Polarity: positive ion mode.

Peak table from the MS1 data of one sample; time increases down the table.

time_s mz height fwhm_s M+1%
1009 582.544 6.4e1 5 -
1009 602.526 5.0e1 7 -
1009 670.563 3.5e1 5 -
1009 642.534 3.2e1 4 -
1009 573.472 2.6e1 4 -
1009 392.272 2.0e1 9 -
1010 579.514 4.6e1 8 -
1010 574.483 4.6e1 12 -
1010 567.523 4.2e1 4 -
1010 649.580 4.2e1 5 -
1010 129.989 3.4e1 13 -
1010 621.392 3.1e1 7 -
1010 677.617 2.5e1 5 -
1010 527.491 1.5e1 4 -
1010 674.605 4.8e1 6 -
1010 537.473 3.6e1 4 -
1010 509.458 1.8e1 8 -
1011 618.544 7.5e1 8 -
1011 552.511 6.7e1 12 -
1011 609.554 5.0e1 3 -
1011 591.513 4.2e1 4 -
1011 654.557 4.1e1 3 -
1011 645.549 3.9e1 6 -
1011 629.525 2.9e1 4 -
1011 523.457 2.6e1 3 -
1011 683.592 2.2e1 6 -
1011 797.601 2.0e1 4 -
1011 599.506 2.0e1 4 -
1011 724.651 1.7e1 4 -
1011 646.570 6.2e1 7 -
1011 603.519 4.3e1 8 -
1011 586.482 3.4e1 7 -
1011 706.651 3.4e1 2 -
1011 547.458 2.8e1 3 -
1011 714.625 2.6e1 3 -
1011 700.622 2.4e1 4 -
1011 506.432 2.1e1 4 -
1012 634.574 8.2e1 31 -
1012 580.541 7.6e1 4 -
1012 628.523 3.9e1 6 -
1012 522.464 3.9e1 6 -
1012 574.493 3.6e1 6 -
1012 685.587 2.2e1 3 -
1012 511.456 1.7e1 5 -
1012 507.433 1.6e1 6 -
1012 614.518 3.8e1 2 -
1012 641.526 2.9e1 5 -
1012 695.606 2.8e1 6 -
1013 660.586 6.0e1 12 -
1013 600.498 3.5e1 12 -
1013 675.607 2.9e1 5 -
1013 648.589 7.3e1 22 -
1013 590.522 6.4e1 5 -
1013 663.593 3.7e1 12 -
1013 577.491 3.5e1 6 -
1013 563.494 3.4e1 5 -
1013 561.466 3.1e1 4 -
1013 730.662 2.5e1 5 -
1014 604.530 6.7e1 11 -
1014 678.627 5.6e1 11 51
1014 605.530 4.9e1 6 -
1014 635.580 4.1e1 6 -
1014 549.472 3.8e1 6 -
1014 684.573 2.9e1 7 -
1014 559.456 2.7e1 5 -
1014 651.510 2.4e1 4 -
1014 687.620 2.0e1 8 -
1014 511.464 1.5e1 5 -
1014 596.571 5.2e1 7 -
1014 642.556 3.7e1 5 -
1014 560.471 3.1e1 8 -
1014 661.588 3.0e1 6 -
1014 766.655 2.0e1 4 -
1015 592.533 8.1e1 17 -
1015 564.502 6.7e1 9 -
1015 562.490 6.1e1 42 -
1015 658.563 5.2e1 7 58
1015 546.457 2.9e1 8 -
1015 419.287 2.7e1 4 -
1015 718.644 2.7e1 5 -
1015 612.493 2.5e1 5 -
1015 612.589 2.4e1 4 -
1015 528.510 2.2e1 4 -
1015 771.585 1.8e1 9 -
1015 636.596 7.6e1 7 -
1015 686.607 4.8e1 4 -
1015 690.620 4.6e1 4 -
1015 536.468 4.3e1 6 -
1015 524.485 4.2e1 5 -
1015 615.510 4.0e1 7 -
1015 631.543 4.0e1 14 -
1015 430.887 2.6e1 3 -
1015 625.598 2.5e1 5 -
1015 758.685 2.1e1 3 -
1015 259.144 1.7e1 4 -
1016 622.573 8.1e1 6 -
1016 578.536 7.3e1 4 -
1016 588.501 4.5e1 20 -
1016 581.530 3.9e1 5 -
1016 510.468 3.4e1 8 -
